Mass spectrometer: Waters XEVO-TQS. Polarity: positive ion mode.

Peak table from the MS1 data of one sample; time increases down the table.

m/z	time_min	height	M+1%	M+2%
162.161	15.03	1.6e6	-	-
161.777	15.03	1.4e6	-	-
278.741	15.03	1.2e6	-	-
362.154	15.03	1.0e6	-	-
337.956	15.03	8.9e5	-	-
178.678	15.08	1.6e6	-	-
338.148	15.08	1.5e6	-	-
458.431	15.08	1.5e6	-	-
362.090	15.08	1.2e6	-	-
180.535	15.08	8.6e5	-	-
338.276	15.08	8.6e5	-	-
140.009	15.08	7.9e5	-	-
338.533	15.08	7.4e5	-	-
721.639	15.14	5.1e6	-	-
720.679	15.14	2.7e6	-	-
722.791	15.14	2.5e6	-	-
722.855	15.14	2.5e6	-	-
663.712	15.14	2.1e6	-	-
123.939	15.14	1.5e6	-	-
181.047	15.14	1.5e6	-	-
663.840	15.14	1.4e6	-	-
338.020	15.14	1.4e6	-	-
664.416	15.14	1.3e6	-	-
723.367	15.14	1.3e6	-	-
118.817	15.14	9.6e5	-	-
145.067	15.14	9.4e5	-	-
720.935	15.19	6.8e6	-	-
721.511	15.19	6.7e6	-	-
722.279	15.19	6.5e6	-	-
720.871	15.19	5.8e6	-	-
721.767	15.19	5.4e6	-	-
721.895	15.19	5.3e6	-	-
720.807	15.19	5.3e6	-	-
721.703	15.19	4.9e6	-	-
722.151	15.19	4.6e6	-	-
720.743	15.19	4.4e6	-	-
722.087	15.19	4.3e6	-	-
722.407	15.19	4.3e6	-	-
722.599	15.19	4.2e6	-	-
722.215	15.19	4.2e6	-	-
721.831	15.19	4.0e6	-	-
722.471	15.19	4.0e6	-	-
722.343	15.19	4.0e6	-	-
722.023	15.19	4.0e6	-	-
721.959	15.19	3.9e6	-	-
722.535	15.19	3.7e6	-	-
722.663	15.19	3.6e6	-	-
663.520	15.19	3.5e6	-	-
663.136	15.19	3.5e6	-	-
663.328	15.19	3.1e6	-	-
723.175	15.19	2.6e6	-	-
663.264	15.19	2.3e6	-	-
663.200	15.19	2.2e6	-	-
663.008	15.19	2.2e6	-	-
663.456	15.19	2.0e6	-	-
722.727	15.19	1.9e6	-	-
458.367	15.19	1.8e6	-	-
663.584	15.19	1.8e6	-	-
662.880	15.19	1.7e6	-	-
663.648	15.19	1.7e6	-	-
723.495	15.19	1.6e6	-	-
662.816	15.19	1.6e6	-	-
723.623	15.19	1.5e6	-	-
180.663	15.19	1.5e6	-	-
664.224	15.19	1.4e6	-	-
664.096	15.19	1.4e6	-	-
723.559	15.19	1.3e6	-	-
723.047	15.19	1.3e6	-	-
338.404	15.19	1.3e6	-	-
145.131	15.19	8.5e5	-	-
457.983	15.19	7.1e5	-	-
338.084	15.24	1.2e6	-	-
486.148	15.24	1.1e6	-	-
368.684	15.24	1.0e6	-	-
755.499	15.24	9.4e5	-	-
486.468	15.24	9.1e5	-	-
368.044	15.30	1.6e6	-	-
367.916	15.30	1.3e6	-	-
763.563	15.35	2.4e6	-	-
514.506	15.35	2.2e6	-	-
368.428	15.35	1.9e6	-	-
514.250	15.35	1.8e6	-	-
514.185	15.35	1.5e6	-	-
422.264	15.35	1.5e6	-	-
514.377	15.35	1.5e6	-	-
514.313	15.35	1.4e6	-	-
362.474	15.35	1.3e6	-	-
514.121	15.35	1.2e6	-	-
514.569	15.35	1.1e6	-	-
725.095	15.35	9.6e5	-	-
421.752	15.35	9.5e5	-	-
797.103	15.35	7.5e5	-	-
763.499	15.40	3.3e6	-	-
762.987	15.40	3.1e6	-	-
763.179	15.40	2.9e6	-	-
763.435	15.40	2.7e6	-	-
763.115	15.40	2.4e6	-	-
763.819	15.40	2.4e6	-	-
763.307	15.40	2.3e6	-	-
513.993	15.40	2.1e6	-	-
